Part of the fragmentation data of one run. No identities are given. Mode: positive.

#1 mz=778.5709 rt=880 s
479.2896:1000
477.2745:299
183.0761:124
139.0868:97
165.0660:81
281.1889:62
107.0491:55
181.0969:38

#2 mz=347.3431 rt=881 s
347.3422:1000
164.0706:133
151.0624:86
178.0847:44

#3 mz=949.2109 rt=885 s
173.0962:1000
475.2610:818
86.0966:588
477.2753:462
650.2800:405
262.1043:369
772.4661:233
389.1840:198
479.2907:156

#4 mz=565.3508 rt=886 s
565.3498:1000
545.3006:216
563.3132:116
263.0814:60
221.0717:50
309.0883:46

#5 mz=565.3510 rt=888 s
565.3496:1000
545.3002:158
563.3149:108
263.0830:47
221.0709:39

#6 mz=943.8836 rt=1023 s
943.8795:1000
650.2794:161
262.1035:137
226.1195:107
86.0963:99
622.8690:73
679.4120:69
389.1818:64
764.4642:48
587.3595:47

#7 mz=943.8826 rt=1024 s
943.8804:1000
650.2805:197
262.1038:140
226.1196:125
86.0962:125
622.8701:68
389.1827:64
517.2407:44
292.1309:44
764.4647:44
899.5345:44
587.3516:38

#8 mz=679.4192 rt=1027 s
679.4170:1000
661.4069:138
533.3232:102
205.0853:33
282.2804:29

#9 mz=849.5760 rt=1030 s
400.2847:1000
849.5742:500
274.1808:152
414.3005:124
372.2907:101
134.0975:47

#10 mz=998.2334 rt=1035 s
998.2336:1000
86.0963:119
813.3388:114
226.1189:69
764.4650:62
297.1078:61
679.4087:60
821.0055:57
622.8708:47

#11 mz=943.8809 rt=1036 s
943.8793:1000
650.2786:292
86.0965:206
226.1186:172
262.1035:167
389.1815:119
622.8706:114
425.1667:96
587.3521:91
245.0760:78
292.1293:78
537.8185:76
517.2422:76
355.2342:69
679.9132:54
376.2231:53
426.2709:51
764.4626:50

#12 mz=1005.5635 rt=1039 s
1005.5618:1000
998.5704:243
477.2745:223
86.0962:96
622.8679:62
297.1107:57

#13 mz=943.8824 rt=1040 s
943.8794:1000
650.2779:196
262.1035:159
226.1188:143
86.0969:96
389.1826:80
622.8693:77
425.1662:62
292.1300:59
587.3513:56
517.2408:49
764.4659:48
763.3607:43
899.5338:42
355.2336:40
821.5106:34
735.9543:28
426.2703:27

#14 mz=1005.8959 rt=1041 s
477.2757:1000
998.2356:994
86.0964:492
623.3693:252
813.3411:241
764.4601:230
284.1967:221
735.9564:182

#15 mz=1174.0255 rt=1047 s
998.2328:1000
997.9000:567
999.2354:289
813.3391:95
425.1661:62
297.1078:59
764.4651:53
913.0640:49
821.5057:45
517.2407:44
878.0482:40
389.1831:36
622.8687:36
632.2670:33
679.9117:33
926.4274:33
407.1559:31
86.0961:28

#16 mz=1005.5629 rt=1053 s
1005.5613:1000
477.2751:464
998.2346:263
86.0963:104
622.8698:68
376.2234:62
764.4648:56
297.1087:54
587.3541:52
284.1980:48
679.4103:47
813.3392:46
537.8170:35
226.1175:33
735.9531:28

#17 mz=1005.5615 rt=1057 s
1005.5621:1000
477.2753:319
998.2338:206
86.0965:93
623.3722:52
263.1393:47

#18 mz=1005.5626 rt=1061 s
1005.5601:1000
998.2347:241
477.2748:111
86.0969:102
679.4095:49
376.2220:48

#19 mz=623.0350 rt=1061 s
254.2477:1000
268.2635:741
240.2320:422
540.0062:370
393.9704:220
331.9534:155
455.9868:121
413.9763:121
351.9612:91
271.2272:78
125.9917:67
289.9448:57
291.9403:52

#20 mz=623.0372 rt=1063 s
254.2481:1000
268.2634:687
240.2317:396
540.0066:333
393.9698:150
331.9527:128
455.9881:108
289.9443:70

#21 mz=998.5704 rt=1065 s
86.0966:1000
813.3402:870
226.1192:837
622.8716:656
297.1080:609
389.1827:585
517.2418:570
425.1683:488
537.8175:429
587.3542:392
764.4645:382
632.2706:364
182.0808:344
355.2345:343
136.0756:334
426.2716:258
821.5069:241
937.8792:196

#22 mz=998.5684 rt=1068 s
86.0965:1000
813.3405:925
226.1187:740
297.1104:633
622.8696:514
425.1673:496
389.1815:471
764.4631:435
517.2415:420
679.4132:405
477.2758:376
821.0050:375
587.3508:314
913.5663:273

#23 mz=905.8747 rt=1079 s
535.2506:1000
226.1182:470
310.1397:446
147.0766:391
86.0962:366
389.1809:231
537.8184:175
622.8676:162
587.3532:155
648.3353:135
679.4119:113
355.2344:106
764.4654:94
426.2710:80
313.1866:74
856.5159:72

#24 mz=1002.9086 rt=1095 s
1002.9044:1000
477.2744:805
479.2901:279
196.0964:117
311.1235:96
86.0962:77
827.3569:74
622.8715:53
821.0083:46

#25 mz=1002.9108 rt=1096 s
477.2745:1000
1002.9060:772
479.2898:380
196.0968:77
311.1234:66
86.0963:62
622.8694:48
764.4639:42

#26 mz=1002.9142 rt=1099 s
477.2745:1000
1002.9055:486
479.2895:319
196.0959:58
311.1245:39
86.0964:36
173.0959:22

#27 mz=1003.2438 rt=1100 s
477.2750:1000
479.2890:337
196.0973:64
311.1246:53
86.0965:50
389.1828:37
622.8668:29
764.4596:29
632.2678:24

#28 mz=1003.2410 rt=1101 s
477.2745:1000
479.2910:300
86.0962:94
311.1242:81
827.3558:79
196.0963:72
764.9663:46
622.8702:44
679.4132:34

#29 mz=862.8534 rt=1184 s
862.8510:1000
407.1925:586
226.1190:227
86.0963:202
520.2781:85
587.3511:73
679.4107:68
284.1960:42

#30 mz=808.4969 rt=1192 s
244.1293:1000
808.4974:445
86.0960:180
357.2144:119
147.0770:66
587.3496:48
426.2697:48

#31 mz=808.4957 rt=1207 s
244.1293:1000
808.4973:427
86.0963:177
357.2142:99
147.0767:79
284.1977:44
428.2512:39
587.3496:38
622.8698:38
537.8174:36
735.9541:25

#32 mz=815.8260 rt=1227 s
815.8243:1000
244.1291:607
86.0961:193
808.4922:86
537.8183:53

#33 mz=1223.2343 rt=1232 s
1223.2329:1000
244.1287:725
357.2134:125
1045.1290:74
975.5598:47

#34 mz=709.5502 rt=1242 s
709.5505:1000
458.2904:404
278.2477:339
222.0762:280
330.2795:200
430.2956:102
358.3109:76
112.0762:55

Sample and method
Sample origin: Pseudoalteromonas
Mass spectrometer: impact II
Run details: extract: Wet; strain: Of7-H1; medium: agar
Dataset: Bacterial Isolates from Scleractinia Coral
